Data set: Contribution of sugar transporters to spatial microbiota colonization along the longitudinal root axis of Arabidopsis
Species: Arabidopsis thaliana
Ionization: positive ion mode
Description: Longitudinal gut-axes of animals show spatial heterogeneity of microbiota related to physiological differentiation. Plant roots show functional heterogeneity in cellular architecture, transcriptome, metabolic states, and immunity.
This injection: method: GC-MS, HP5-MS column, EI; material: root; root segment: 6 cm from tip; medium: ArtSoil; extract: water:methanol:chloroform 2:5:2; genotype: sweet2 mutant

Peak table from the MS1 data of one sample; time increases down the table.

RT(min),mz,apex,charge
14.76,248.0,2.4e3,-
14.76,359.1,2.2e3,-
14.76,422.2,2.2e3,-
14.76,346.1,2.6e3,-
14.79,227.1,4.8e3,-
14.80,258.1,2.4e3,-
14.80,419.2,2.1e3,-
14.80,230.1,1.8e4,-
14.80,128.1,1.3e4,-
14.80,228.1,7.1e3,-
14.80,86.0,5.8e3,-
14.80,434.3,4.8e3,-
14.80,329.2,4.1e3,-
14.80,146.1,4.1e3,-
14.80,214.1,3.4e3,-
14.80,88.0,3.0e3,-
14.81,200.1,7.6e3,-
14.81,330.1,3.2e3,-
14.81,186.0,2.9e3,-
14.81,435.2,2.5e3,-
14.81,428.2,6.6e3,-
14.81,140.0,4.9e3,-
14.81,520.3,3.3e3,1
14.81,188.1,1.4e4,-
14.81,518.3,1.1e4,1
14.81,403.2,4.8e3,1
14.81,429.2,3.4e3,-
14.81,172.1,4.9e3,-
14.81,273.1,3.6e3,-
14.82,185.0,2.5e3,-
14.82,406.1,2.4e3,-
14.82,303.1,7.3e3,1
14.82,254.1,1.4e4,1
14.82,155.1,8.8e3,-
14.82,356.1,2.4e3,-
14.83,331.1,4.3e3,-
14.83,271.0,3.3e3,-
14.83,292.1,2.1e3,-
14.83,219.1,8.2e3,-
14.83,257.1,3.3e3,-
14.83,226.0,2.2e3,-
14.83,241.1,5.9e3,-
14.83,243.1,5.3e3,-
14.83,169.0,3.4e3,-
14.83,259.1,2.9e3,-
14.83,345.1,2.2e3,-
14.84,361.2,8.3e3,1
14.84,450.2,3.5e3,1
14.84,242.0,2.9e3,-
14.84,233.0,2.6e3,-
14.84,467.2,2.2e3,-
14.87,132.0,5.4e3,-
14.88,299.2,1.1e4,1
14.88,145.0,3.0e3,-
14.90,210.1,4.9e3,1
14.90,308.1,3.9e3,-
14.90,294.1,2.9e3,-
14.90,293.1,6.6e3,-
14.90,324.1,4.4e3,1
14.90,119.0,2.7e3,-
14.90,228.1,2.7e3,-
14.90,232.0,2.3e3,-
14.90,309.1,2.2e3,-
14.90,249.0,2.1e3,-
14.91,133.0,1.8e4,-
14.91,204.1,1.4e4,-
14.91,89.0,7.1e3,-
14.91,235.0,5.3e3,1
14.91,230.1,4.8e3,-
14.91,231.0,3.9e3,-
14.91,177.0,3.4e3,-
14.91,214.0,3.1e3,-
14.91,234.1,3.0e3,-
14.91,306.1,2.7e3,-
14.91,186.0,2.2e3,-
14.91,129.0,1.9e4,-
14.91,229.1,1.6e4,-
14.91,117.0,1.6e4,1
14.91,189.1,1.3e4,-
14.91,307.1,7.9e3,-
14.91,233.1,7.8e3,-
14.91,191.1,6.9e3,-
14.91,201.1,6.2e3,-
14.91,291.1,5.8e3,-
14.91,305.1,5.7e3,-
14.91,277.1,5.7e3,-
14.91,163.0,3.6e3,-
14.91,190.0,3.2e3,-
14.91,172.0,2.7e3,-
14.91,268.1,2.6e3,-
14.91,292.1,2.2e3,-
14.91,221.0,4.0e3,-
14.91,101.0,3.4e3,-
14.91,278.1,2.4e3,-
14.92,203.0,3.6e3,-
14.93,202.1,8.8e3,-
14.93,328.1,4.1e3,1
14.95,100.0,1.3e4,-
14.95,179.1,1.2e4,-
14.95,354.2,6.6e3,-
14.95,180.0,2.9e3,-
14.95,265.0,2.7e3,-
14.95,163.0,2.6e3,-
14.95,192.0,2.4e3,-
14.95,382.2,4.4e3,1
14.95,355.1,3.5e3,-
14.95,146.0,2.1e3,-
14.96,245.0,3.1e3,-
14.97,299.2,9.0e3,1
15.01,244.1,1.4e4,-
15.01,306.1,3.1e3,-
15.02,117.0,1.3e4,-
15.02,157.0,1.0e4,1
15.02,204.1,9.8e3,-
15.02,129.0,9.4e3,-
15.02,307.1,1.6e4,1
15.02,191.1,9.4e3,1
15.02,189.1,8.7e3,-
15.02,229.1,6.9e3,-
15.02,305.1,6.2e3,-
15.02,331.1,5.7e3,1
15.02,277.1,4.7e3,-
15.02,345.1,4.5e3,1
15.02,231.1,4.4e3,-
15.02,230.0,2.5e3,-
15.02,190.0,2.4e3,-
15.02,291.1,2.9e3,-
15.02,421.2,2.8e3,-
15.02,255.0,2.4e3,-
15.07,188.0,2.4e3,-
15.08,160.0,3.9e3,-
15.10,359.1,5.2e3,-
15.10,304.1,3.3e3,-
15.10,334.1,7.8e3,1
15.10,303.1,2.7e3,-
15.10,449.2,2.5e3,-
15.10,333.1,1.7e4,-
15.10,142.0,3.4e3,-
15.11,259.1,9.4e3,-
15.11,232.1,8.5e3,-
15.11,101.0,7.5e3,-
15.11,331.1,7.4e3,-
15.11,150.0,6.7e3,-
15.11,109.0,5.0e3,-
15.11,115.0,4.9e3,-
15.11,255.0,2.9e3,-
15.11,168.0,2.9e3,-
15.11,174.0,2.3e3,-
15.11,185.0,2.2e3,-
15.11,87.0,2.2e3,-
15.11,173.0,2.1e3,-
15.11,199.0,2.0e3,-
15.11,305.1,1.7e4,-
15.11,361.2,1.4e4,-
15.11,130.0,1.3e4,-
15.11,306.1,1.3e4,-
15.11,143.1,1.3e4,1
15.11,157.1,1.2e4,1
15.11,257.1,1.1e4,1
15.11,345.1,1.1e4,1
15.11,271.1,1.1e4,-
15.11,93.0,1.1e4,1
15.11,206.1,1.0e4,-
15.11,163.0,9.6e3,1
15.11,229.1,9.4e3,-
15.11,220.1,9.2e3,-
15.11,307.1,9.1e3,1
15.11,233.1,9.1e3,1
15.11,215.1,8.7e3,-
15.11,265.1,8.3e3,1
15.11,190.1,6.8e3,-
15.11,317.1,6.8e3,-
15.11,362.2,6.2e3,1
15.11,113.0,6.2e3,-
15.11,360.1,6.0e3,-
15.11,177.0,5.9e3,-
15.11,159.0,5.7e3,-
15.11,450.2,5.7e3,-
15.11,135.0,5.6e3,1
15.11,155.0,5.3e3,-
15.11,89.0,5.1e3,-
15.11,183.0,4.8e3,-
15.11,239.0,4.7e3,-
15.11,137.0,4.6e3,1
15.11,95.0,4.6e3,-
15.11,242.1,4.4e3,-
15.11,170.0,4.4e3,-
15.11,175.0,4.3e3,-
15.11,201.0,4.1e3,-
15.11,116.0,4.1e3,-
15.11,237.0,3.9e3,-
15.11,151.0,3.8e3,-
15.11,81.0,3.8e3,-
15.11,347.2,3.7e3,1
15.11,216.1,3.7e3,-
15.11,272.1,3.6e3,-
15.11,161.0,3.6e3,-
15.11,318.1,3.5e3,-
15.11,142.0,3.4e3,-
15.11,260.1,3.4e3,-
15.11,165.0,3.4e3,-
15.11,227.0,3.2e3,-
15.11,171.0,3.2e3,-
15.11,128.1,3.0e3,-
15.11,102.0,3.0e3,-
15.11,379.1,3.0e3,1
15.11,139.0,2.7e3,-
15.11,273.1,2.7e3,-
15.11,99.0,2.6e3,-
15.11,251.0,2.6e3,-
15.11,152.9,2.5e3,-
15.11,85.0,2.4e3,-
15.11,277.1,2.3e3,-
15.11,488.2,2.2e3,-
15.11,152.0,2.1e3,-
15.11,231.1,1.0e4,-
15.11,381.1,8.9e3,1
15.11,167.0,7.5e3,-
15.11,225.0,6.3e3,1
15.11,383.1,5.1e3,1
15.11,230.1,4.7e3,-
15.11,145.0,4.4e3,-
15.11,471.1,3.5e3,1
15.11,486.2,3.3e3,1
15.11,253.0,3.3e3,-
15.11,111.0,3.0e3,-
15.11,263.0,2.9e3,-
15.11,200.1,2.5e3,-
15.11,241.0,2.5e3,-
15.11,156.0,2.1e3,-
15.12,209.0,2.9e3,-
15.12,267.0,4.8e3,-
15.13,342.0,5.7e3,-
15.13,327.0,4.5e3,1
15.13,503.2,1.9e4,1
15.13,429.1,1.8e4,-
15.13,355.1,1.8e4,1
15.13,207.0,1.5e4,1
15.13,341.0,1.4e4,-
15.13,430.1,8.8e3,-
15.13,415.0,8.4e3,1
15.13,222.1,7.0e3,-
15.13,505.1,6.4e3,1
15.13,431.1,5.7e3,1
15.13,295.0,4.5e3,-
15.13,223.0,4.0e3,-
15.13,343.0,4.0e3,1
15.13,325.0,3.9e3,1
15.13,399.0,2.8e3,-
15.13,475.0,2.6e3,1
15.13,460.9,3.6e3,-
15.13,401.0,3.3e3,1
15.13,417.0,2.8e3,1
15.18,361.1,2.3e3,-
15.19,319.1,2.2e3,-
15.25,331.1,3.1e3,-
15.28,227.1,1.5e4,1
15.29,353.1,6.2e3,1
15.32,333.1,4.6e3,-
15.32,292.1,3.8e3,-
15.33,319.1,3.6e3,1
15.33,129.0,6.7e3,-
15.33,221.0,3.3e3,-
15.33,361.1,2.7e3,1
15.33,169.0,2.2e3,-
15.34,189.1,6.5e3,-
15.34,305.1,4.7e3,1
15.34,231.0,2.9e3,-
15.34,203.1,2.7e3,-
15.34,243.0,2.4e3,-
15.34,291.0,2.3e3,-
15.39,157.0,2.5e3,-
15.39,291.1,4.0e3,-
15.39,247.1,2.2e3,1
15.44,237.1,5.9e3,1
15.44,203.0,2.4e3,-
15.44,348.2,3.8e3,1
15.44,333.2,3.5e3,1
15.44,175.1,2.9e3,-
15.44,161.0,2.7e3,-
15.47,397.1,2.4e3,1
15.48,201.1,2.4e3,-
15.49,447.1,2.8e3,1
15.49,332.1,2.3e3,-
15.49,327.1,3.9e3,1
15.50,110.0,3.3e3,-
15.51,174.0,2.2e3,-
15.52,230.1,3.0e3,-
15.52,161.1,5.3e3,1
15.53,117.1,1.9e4,1
15.53,116.0,1.1e4,-
15.53,101.0,4.2e3,-
15.53,146.1,2.1e3,-
15.53,247.1,4.4e3,1
15.53,272.1,2.6e3,-
15.53,274.1,2.5e3,-
15.53,156.1,5.2e3,-
15.53,128.1,4.3e3,-
15.53,271.1,3.2e3,-
15.53,346.1,2.1e3,-
15.54,102.0,3.4e3,-
15.54,160.1,2.7e3,-
15.54,286.2,1.5e4,1
15.55,143.0,6.6e3,-
15.55,345.1,4.1e3,-
15.55,190.0,4.0e3,-
15.55,231.0,2.3e3,-
15.55,189.0,1.5e4,-
15.55,307.1,1.4e4,1
15.55,277.1,1.2e4,1
15.55,433.2,1.1e4,1
15.55,129.0,1.1e4,-
15.55,191.1,8.9e3,1
15.55,157.0,7.9e3,-
15.55,229.1,7.8e3,-
15.55,331.1,6.8e3,1
15.55,335.1,5.2e3,1
15.55,360.1,4.4e3,-
15.55,291.1,4.4e3,-
15.55,245.1,3.8e3,-
15.56,334.1,1.2e4,-
15.56,359.1,1.1e4,-
15.56,435.2,8.7e3,1
15.56,220.1,3.4e3,-
15.56,423.2,3.3e3,1
15.56,379.1,2.6e3,1
15.58,297.1,3.3e3,1
15.58,223.0,2.4e3,1
15.58,221.1,1.7e4,-
15.58,281.0,7.3e3,1
15.58,369.1,3.9e3,1
15.58,296.1,3.2e3,-
15.59,295.1,8.5e3,-
15.59,222.0,4.7e3,-
15.59,270.2,3.7e3,-
15.59,355.0,2.5e3,-
15.60,140.0,1.5e4,-
15.61,246.1,5.4e3,1
15.61,290.1,2.9e3,-
15.63,111.1,1.6e4,-
15.63,85.1,1.1e4,-
15.63,126.0,5.0e3,-
15.63,80.1,2.5e3,-
15.63,181.1,2.2e3,-
15.63,297.1,2.1e3,-
15.63,200.1,2.1e3,-
15.63,72.1,1.7e4,-
15.63,67.1,1.7e4,-
15.63,257.2,1.7e4,1
15.63,271.2,1.6e4,1
15.63,61.0,1.5e4,1
15.63,84.1,1.5e4,-
15.63,71.1,1.3e4,-
15.63,89.0,1.3e4,-
15.63,109.1,1.2e4,-
15.63,299.2,1.2e4,1
15.63,99.0,1.1e4,-
15.63,227.1,1.1e4,1
15.63,188.1,1.0e4,-
15.63,215.1,1.0e4,-
15.63,70.1,9.3e3,-
15.63,112.1,9.0e3,-
15.63,173.1,8.6e3,-
15.63,101.0,8.4e3,-
15.63,213.1,8.3e3,1
15.63,157.0,8.2e3,-
15.63,199.1,7.8e3,-
15.63,283.2,7.7e3,1
15.63,93.1,7.7e3,-
15.63,241.1,7.6e3,-
15.63,135.1,7.5e3,1
15.63,107.0,6.6e3,-
15.63,216.1,6.6e3,-
15.63,115.0,6.5e3,-
15.63,96.1,6.1e3,-
15.63,121.1,5.9e3,-
15.63,195.1,5.8e3,-
15.63,189.1,5.8e3,-
15.63,125.1,5.7e3,-
15.63,154.1,5.6e3,-
15.63,230.1,5.5e3,-
15.63,68.1,5.2e3,-
15.63,82.1,5.2e3,-
15.63,172.0,5.0e3,-
15.63,123.1,5.0e3,-
15.63,86.0,4.9e3,-
15.63,91.0,4.8e3,-
15.63,87.0,4.3e3,-
15.63,311.2,4.2e3,-
15.63,182.1,4.1e3,-
15.63,113.1,4.0e3,-
15.63,153.1,3.7e3,-
15.63,110.1,3.6e3,-
15.63,139.1,3.3e3,-
15.63,163.0,3.1e3,-
15.63,209.1,3.0e3,-
15.63,168.1,3.0e3,-
15.63,88.0,2.8e3,-
15.63,167.1,2.8e3,-
15.63,106.0,2.5e3,-
